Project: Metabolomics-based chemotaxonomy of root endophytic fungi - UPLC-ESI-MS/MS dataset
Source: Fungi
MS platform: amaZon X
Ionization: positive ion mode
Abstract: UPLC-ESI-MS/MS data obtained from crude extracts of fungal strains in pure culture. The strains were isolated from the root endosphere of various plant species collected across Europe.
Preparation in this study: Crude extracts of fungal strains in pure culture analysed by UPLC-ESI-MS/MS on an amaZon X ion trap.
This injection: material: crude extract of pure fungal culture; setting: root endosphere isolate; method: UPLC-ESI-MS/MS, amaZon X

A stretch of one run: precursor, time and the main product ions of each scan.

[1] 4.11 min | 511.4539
163.022,31
249.089,74
259.147,76
284.937,94
285.928,27
308.022,39
317.178,24
319.115,29
328.116,29
362.928,26
379.149,49
405.178,100
413.895,46
423.182,97
441.240,23
444.272,26
449.116,33
453.991,47
466.053,27
467.156,91
468.092,22
469.149,18
471.146,18
474.084,37
476.084,29
491.806,34
492.182,19
494.125,77

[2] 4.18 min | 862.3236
416.134,7
433.990,3
451.023,4
565.965,4
578.835,3
582.865,3
584.204,3
595.907,5
598.918,6
599.919,5
600.884,100
601.929,33
602.912,11
611.867,5
618.927,3
690.845,4
790.027,3
807.116,4
807.774,4
814.005,4
814.791,5
815.218,4
824.712,4
825.133,4
825.330,4
842.068,4
842.708,9
860.054,4

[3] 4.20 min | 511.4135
245.147,10
249.000,26
250.044,11
266.902,11
284.973,100
293.054,18
302.022,12
333.103,11
337.960,11
366.094,10
379.176,13
401.087,11
413.077,14
418.048,14
422.133,11
432.137,18
449.999,24
451.979,17
467.192,34
468.960,12
476.273,11
478.118,10
479.005,15
492.104,21
492.804,14
493.280,23
494.143,32
495.006,14

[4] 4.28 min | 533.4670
177.061,100
189.032,33
195.123,36
215.114,32
216.176,17
221.030,29
232.963,17
239.087,58
251.128,31
265.163,14
283.160,53
295.136,39
309.178,11
327.213,15
339.192,20
383.120,35
427.022,10
427.239,22
428.153,18
445.237,99
446.299,13
450.179,12
489.265,83
491.169,10
497.940,10
504.209,10
510.553,12
515.157,28

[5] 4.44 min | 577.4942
177.066,42
188.967,20
189.132,26
215.008,42
221.035,47
233.020,17
239.039,76
251.084,40
283.118,100
284.984,30
289.084,23
295.146,48
302.928,16
303.123,28
309.218,27
327.178,16
364.175,21
371.101,46
383.134,92
427.181,42
471.210,25
485.147,18
489.193,67
528.991,22
533.167,96
534.091,21
558.827,19
559.211,28

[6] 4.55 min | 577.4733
175.056,26
176.984,39
239.126,66
251.113,56
278.977,23
283.177,65
289.098,23
295.118,25
313.018,51
326.230,37
339.017,29
339.247,21
372.190,20
375.131,21
427.190,23
471.227,46
489.072,43
489.269,29
520.165,32
532.191,25
533.304,100
540.989,35
558.217,38
559.220,64
559.908,35
560.215,24
561.075,55
566.334,33

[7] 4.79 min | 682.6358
283.117,2
331.049,3
373.114,3
385.105,5
386.200,2
387.103,22
577.164,2
621.198,2
646.091,2
663.156,5
664.203,4
665.296,100
666.286,26
667.275,3

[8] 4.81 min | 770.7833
327.187,2
473.138,2
665.311,4
753.346,100
753.564,15
754.276,29

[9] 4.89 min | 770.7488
221.040,2
327.095,2
441.187,3
471.244,5
472.237,4
473.169,15
474.208,3
475.225,2
515.214,2
665.281,2
709.237,3
753.373,100
754.310,21

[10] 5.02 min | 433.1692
167.196,4
192.084,3
195.146,51
196.139,7
223.119,85
224.105,16
251.133,53
251.965,4
252.163,3
269.122,3
286.067,3
313.137,3
355.161,4
358.115,4
373.040,4
375.077,3
378.231,3
381.113,3
396.118,15
397.166,13
398.230,8
399.154,3
413.222,14
414.120,100
415.118,41
415.236,5
416.154,13
417.153,6

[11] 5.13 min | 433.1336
195.107,16
223.106,40
241.176,9
243.074,10
251.107,20
255.165,8
275.095,8
299.036,9
313.093,11
315.079,8
321.136,11
329.073,9
337.146,11
353.207,9
369.114,11
377.152,10
395.114,16
397.144,39
398.193,17
399.101,12
401.119,10
413.111,85
414.142,61
414.857,9
415.113,100
416.074,17
416.246,9
417.178,11

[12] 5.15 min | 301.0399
183.063,15
195.069,15
197.105,10
199.051,17
209.147,16
211.069,11
213.062,15
216.040,25
217.099,66
231.107,22
239.079,13
240.083,13
241.110,55
242.178,17
250.147,15
253.138,15
254.897,12
257.103,21
258.101,32
259.163,100
260.117,23
263.193,26
265.145,33
281.097,68
282.039,16
283.145,86
284.146,16
299.053,11

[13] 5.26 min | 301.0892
199.112,9
212.965,10
217.052,7
224.116,5
225.216,4
227.226,7
239.128,100
240.004,34
240.105,6
241.105,27
251.979,4
252.866,4
253.150,7
254.154,6
255.076,11
257.050,43
258.091,8
259.012,37
260.311,6
263.053,5
265.049,5
270.720,6
271.113,15
273.259,7
281.047,39
282.100,14
283.115,58
287.147,5

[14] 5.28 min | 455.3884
257.057,5
293.093,5
301.107,5
309.098,4
313.102,4
325.214,5
339.139,6
353.249,8
355.116,20
357.010,4
361.151,5
392.200,4
393.151,9
394.162,6
395.103,7
397.107,9
408.137,5
410.103,4
411.099,8
413.174,9
419.080,14
420.203,6
421.090,7
435.153,29
436.101,20
437.117,100
438.192,32
439.116,22

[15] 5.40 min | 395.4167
229.056,9
273.096,10
287.093,12
289.129,21
293.106,9
295.067,9
297.097,12
299.135,15
307.154,14
317.095,34
318.157,11
331.048,11
334.124,12
335.125,34
336.179,10
348.299,10
349.064,38
350.144,14
353.130,25
359.120,27
367.207,25
368.165,9
376.124,43
377.151,100
378.052,21
378.216,17
379.125,26
389.173,9

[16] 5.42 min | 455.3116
273.070,2
337.107,6
355.102,100
356.112,13
357.113,3
395.121,3
419.136,3
435.151,7
436.118,3
437.156,17
438.125,4
439.092,3

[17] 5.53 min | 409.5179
227.056,22
239.015,15
243.096,13
265.012,31
267.105,15
277.066,18
281.073,21
283.060,13
293.081,15
296.062,13
308.303,12
309.049,100
310.071,18
323.029,28
324.174,15
335.040,18
337.112,60
351.069,23
352.003,11
365.224,12
373.079,20
374.205,11
375.151,14
390.169,33
391.120,70
392.088,15
393.117,34
394.029,11

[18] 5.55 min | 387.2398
249.050,7
259.052,5
263.087,4
267.107,9
269.107,12
285.081,9
287.055,21
291.087,6
301.071,8
309.068,29
312.072,5
313.035,4
325.121,4
327.106,35
328.110,6
329.110,15
333.003,6
341.089,5
345.094,15
346.081,6
351.089,36
352.225,5
366.962,5
367.164,9
368.084,10
369.118,100
370.167,13
377.204,4

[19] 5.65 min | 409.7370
189.078,13
213.110,7
226.142,13
227.027,5
242.124,13
253.055,5
256.090,5
259.063,7
260.123,15
271.096,41
272.134,5
279.110,4
281.063,8
291.036,5
308.082,7
309.074,100
310.083,20
323.097,12
337.112,14
349.092,5
351.075,13
363.163,4
365.084,9
366.064,6
391.100,42
392.133,18
393.088,7
394.114,6

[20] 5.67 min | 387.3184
267.133,2
269.118,7
285.126,4
287.104,13
288.145,3
301.138,3
309.150,10
310.117,3
311.051,2
327.153,12
329.089,12
345.090,4
351.149,17
352.150,2
367.193,5
369.104,100
370.137,15

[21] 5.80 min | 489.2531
187.001,4
209.080,8
237.102,18
238.166,3
266.108,3
278.942,3
301.162,4
317.133,3
363.043,5
406.364,2
413.143,3
428.214,2
429.148,3
430.131,4
435.323,3
443.015,3
445.206,4
452.104,10
453.139,33
454.153,12
455.129,5
456.118,3
457.040,5
469.170,5
470.168,22
471.150,100
472.145,40
473.141,8

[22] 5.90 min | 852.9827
380.199,3
398.300,20
399.306,7
419.151,3
439.194,3
455.222,5
560.272,2
561.373,3
706.393,100
707.411,48
708.484,10

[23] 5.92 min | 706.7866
311.179,3
371.146,3
380.275,3
398.333,43
399.272,8
403.803,2
412.178,2
419.183,9
439.190,3
440.261,2
560.354,100
561.357,35
562.271,3

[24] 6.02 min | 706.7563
366.186,5
371.136,3
372.149,4
375.078,3
380.359,7
398.310,42
399.321,14
400.342,7
411.052,3
419.074,3
423.165,28
425.183,3
439.207,5
443.160,6
533.365,4
560.339,100
561.328,35
562.349,11
669.098,4
670.327,3
671.124,4
686.970,7
687.254,14
688.203,8
688.419,4
689.000,4
689.272,6
690.329,3

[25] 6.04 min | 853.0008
332.167,2
369.079,6
380.219,3
391.118,2
398.355,7
399.354,4
405.145,5
419.222,7
423.177,96
424.143,13
433.140,3
435.228,2
437.124,3
439.175,10
449.048,5
450.163,5
451.148,100
452.103,22
453.164,50
454.162,2
455.163,5
706.412,33
707.391,14
708.420,3
789.224,2
814.328,3
833.286,3
834.196,2

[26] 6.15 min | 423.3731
311.088,2
332.035,4
333.124,4
335.101,10
336.058,2
337.063,3
348.209,2
359.138,2
361.121,3
363.113,3
364.118,2
369.154,2
379.124,5
387.151,8
388.085,2
389.066,2
404.180,4
405.167,100
406.181,36
407.066,4

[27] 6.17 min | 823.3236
389.138,12
391.178,21
392.221,15
393.102,26
405.122,22
409.150,37
411.128,16
419.119,43
421.164,27
423.179,100
424.182,22
425.164,31
427.054,13
433.121,13
435.121,61
437.224,17
439.147,23
443.186,33
453.156,45
455.103,19
457.151,28
475.148,13
489.208,11
501.196,15
802.966,14
803.200,23
804.409,23
805.276,18

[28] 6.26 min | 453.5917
225.071,11
243.107,10
285.088,37
287.157,8
295.113,13
297.100,10
301.072,12
313.047,18
335.109,14
337.123,15
355.109,32
359.140,38
360.082,10
373.157,8
377.137,22
378.087,8
379.130,8
391.132,13
393.080,21
409.168,8
411.198,8
417.164,41
419.196,13
423.182,8
434.103,24
435.142,100
436.148,43
437.162,73

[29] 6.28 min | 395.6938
161.052,8
237.063,7
255.051,9
257.051,15
261.001,7
271.047,7
273.132,10
281.150,11
299.165,10
301.129,7
307.151,9
315.223,7
317.138,21
323.169,8
331.113,12
333.107,15
334.206,8
335.080,46
337.087,7
348.143,7
349.144,28
353.158,7
359.164,18
367.217,13
376.181,18
377.150,100
378.071,14
379.132,8

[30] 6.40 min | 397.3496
243.107,14
244.116,7
245.083,8
265.164,11
283.097,13
285.137,9
287.045,7
291.053,13
295.142,7
301.147,34
302.112,8
305.181,7
309.176,12
315.118,25
319.111,20
331.153,15
332.079,8
333.171,7
337.089,17
344.136,7
350.187,9
351.160,14
360.128,8
361.135,29
367.096,10
378.180,16
379.121,100
380.117,21

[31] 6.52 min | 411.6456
227.023,9
241.076,13
243.060,14
255.080,11
259.094,9
267.119,12
272.139,9
277.189,13
305.236,15
315.059,10
319.152,9
331.200,9
333.211,20
335.159,10
337.126,13
339.081,21
347.196,20
348.141,9
351.095,18
353.156,10
365.163,24
367.159,10
375.132,40
377.204,15
392.100,23
393.159,100
394.145,21
395.105,70

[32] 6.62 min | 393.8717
227.108,11
237.131,8
243.113,14
255.081,13
263.081,13
265.117,15
291.109,25
293.079,62
301.183,8
307.157,18
309.056,11
315.084,11
317.139,9
319.198,13
321.092,28
331.181,29
333.178,17
335.148,37
336.088,11
337.092,21
349.140,26
353.142,10
359.161,17
375.134,42
376.257,13
377.182,100
378.156,46
379.104,12

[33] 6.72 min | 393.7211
175.150,22
213.115,14
239.054,17
241.151,44
243.047,18
265.108,26
272.182,14
279.103,14
289.144,28
291.158,28
293.112,42
305.125,15
307.090,13
315.137,24
317.112,32
329.170,23
331.167,20
333.109,25
334.050,18
335.094,33
347.149,49
349.170,27
357.129,24
374.168,15
375.178,82
376.142,40
377.148,100
378.038,26

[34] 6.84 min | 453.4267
205.071,59
245.097,14
267.090,16
269.113,18
285.136,97
295.027,26
299.118,12
301.061,12
302.110,97
303.106,32
335.078,10
337.049,28
353.094,23
355.154,12
377.114,10
381.051,12
389.149,12
391.185,16
392.263,10
395.087,21
396.172,12
409.129,21
421.170,12
434.137,24
435.168,100
436.173,20
437.176,69
438.100,10

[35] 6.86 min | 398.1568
225.087,26
253.184,21
279.242,18
294.143,19
297.070,17
307.272,17
310.104,22
319.122,33
320.152,21
321.147,73
325.125,30
327.205,16
332.207,35
333.220,18
335.139,29
336.191,18
337.193,41
338.182,24
339.134,36
350.152,28
353.123,46
360.148,17
363.139,29
371.247,26
378.153,88
379.150,100
380.191,35
381.178,53

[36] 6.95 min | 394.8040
221.117,10
225.124,16
243.089,23
249.214,9
255.104,27
263.110,11
275.151,9
289.121,9
291.174,21
293.077,26
301.118,16
307.178,20
309.133,14
311.175,17
317.111,15
319.131,23
331.176,31
333.267,23
335.104,29
336.132,11
337.200,18
349.169,46
350.209,10
359.176,28
375.109,12
376.126,12
377.178,100
378.153,35

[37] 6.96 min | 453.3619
267.058,10
269.102,7
285.098,92
286.111,21
293.039,4
301.020,7
302.067,25
303.181,7
312.078,7
315.028,4
337.168,9
355.094,9
356.125,5
365.212,4
368.025,5
377.122,46
378.166,13
389.088,4
391.173,4
395.159,32
396.143,9
409.192,8
417.176,14
418.196,8
434.155,17
435.179,100
436.140,21
437.199,15

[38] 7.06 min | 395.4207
211.165,8
221.197,9
241.149,12
243.093,22
263.118,9
277.158,10
289.141,12
291.184,19
293.156,20
295.157,9
299.177,9
307.166,12
309.116,8
311.190,9
317.133,12
319.204,11
331.196,24
333.159,20
335.184,31
337.151,17
349.185,36
351.196,18
353.118,9
359.161,32
376.225,9
377.160,100
378.158,25
379.193,13

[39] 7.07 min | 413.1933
177.092,6
219.093,10
227.080,6
241.110,6
243.106,25
271.093,6
291.127,6
305.150,6
307.167,6
311.142,9
313.135,6
333.221,25
335.167,9
337.165,14
349.154,13
351.165,15
353.142,10
355.178,8
359.187,6
365.174,10
367.159,28
375.145,11
377.135,67
378.182,10
393.138,28
394.151,13
395.153,100
396.164,17

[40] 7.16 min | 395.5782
221.114,7
225.138,8
237.171,10
241.117,9
243.082,27
263.200,8
275.209,10
279.174,8
289.166,15
291.125,21
293.136,17
301.124,10
305.126,13
307.201,9
317.139,14
319.103,13
331.181,30
333.123,19
335.155,25
337.159,36
341.181,7
349.171,42
350.152,10
351.230,13
359.184,20
377.162,100
378.146,24
379.140,9

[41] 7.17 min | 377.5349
239.101,4
241.109,7
259.134,3
263.146,3
265.131,5
279.082,5
283.139,7
289.077,3
291.084,6
299.207,4
300.128,3
301.113,4
303.176,3
305.146,3
307.107,4
313.177,6
317.160,12
319.153,20
320.229,3
331.180,68
332.174,13
333.158,8
334.292,3
341.140,22
349.129,8
358.116,3
359.164,100
360.142,13

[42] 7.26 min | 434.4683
292.930,4
319.187,4
321.013,4
326.256,8
337.097,4
338.229,8
353.152,11
362.224,10
363.256,4
373.141,4
375.193,4
380.276,61
381.267,32
388.274,4
389.200,16
390.225,9
391.121,5
397.177,4
397.653,4
398.236,100
398.747,3
399.268,27
403.132,3
405.202,5
415.174,8
416.284,27
417.188,56
418.164,10

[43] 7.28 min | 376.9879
209.126,8
247.159,11
263.123,13
275.106,9
277.145,10
287.190,17
299.107,13
301.205,14
303.119,17
313.144,20
315.141,35
316.148,11
317.132,29
319.130,14
329.156,39
330.094,11
331.173,79
332.210,16
333.109,30
339.088,8
341.153,18
342.110,7
347.171,58
348.195,21
357.139,100
358.104,18
359.160,86
360.182,11

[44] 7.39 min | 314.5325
121.132,5
127.022,2
149.113,4
225.087,5
228.084,2
233.261,6
243.210,2
250.209,74
251.217,8
268.243,85
269.304,20
270.264,3
271.272,2
285.956,2
296.257,100
297.259,16

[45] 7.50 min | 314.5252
128.056,3
135.077,3
141.084,2
173.068,4
206.775,3
216.084,3
225.091,3
233.224,7
234.224,3
235.178,4
243.159,3
250.248,48
250.964,2
251.195,27
252.191,7
253.056,3
258.022,3
267.084,2
268.241,100
269.220,13
271.031,9
285.114,2
287.143,6
295.084,6
295.741,3
296.210,90
297.125,18
299.976,6

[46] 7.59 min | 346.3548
280.231,4
282.240,6
298.277,5
310.272,13
326.296,12
327.161,4
328.238,100
329.239,7

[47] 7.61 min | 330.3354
241.172,4
266.224,39
267.286,7
268.279,2
284.240,100
285.119,10
285.303,7
294.241,3
295.242,2
310.288,2
311.070,2
312.184,40
314.181,3

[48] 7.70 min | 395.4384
169.091,14
209.141,14
211.131,18
221.108,18
225.118,14
237.079,15
239.101,21
241.079,15
243.115,55
244.107,15
255.122,16
263.131,19
277.111,15
287.128,14
289.193,38
291.145,45
293.159,35
305.189,14
307.181,34
317.158,32
319.123,18
331.153,30
333.206,21
335.185,45
349.162,57
359.153,30
377.192,100
378.144,14

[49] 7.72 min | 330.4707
213.241,3
222.178,2
231.209,6
233.116,4
241.198,11
258.053,5
259.124,3
261.084,4
266.235,47
267.212,4
268.293,6
269.132,3
273.121,3
275.024,7
284.188,100
285.210,16
289.054,3
289.239,4
293.024,3
294.209,4
298.122,3
301.145,2
303.148,2
311.191,14
312.243,34
313.158,19
314.006,9
314.253,3

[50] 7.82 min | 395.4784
237.192,14
241.126,27
243.129,49
253.135,11
255.086,16
258.234,9
279.132,11
281.170,11
283.126,16
289.132,25
291.143,16
293.116,22
305.170,26
307.197,24
313.172,10
315.077,10
317.184,19
331.154,23
333.148,12
335.144,29
336.161,14
337.150,10
349.193,44
350.199,18
359.144,34
360.189,12
377.129,100
378.163,24

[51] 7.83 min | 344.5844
240.203,100
241.195,12
280.231,12
282.319,2
291.221,2
298.206,10
299.243,3
309.266,3
326.219,37
327.190,4
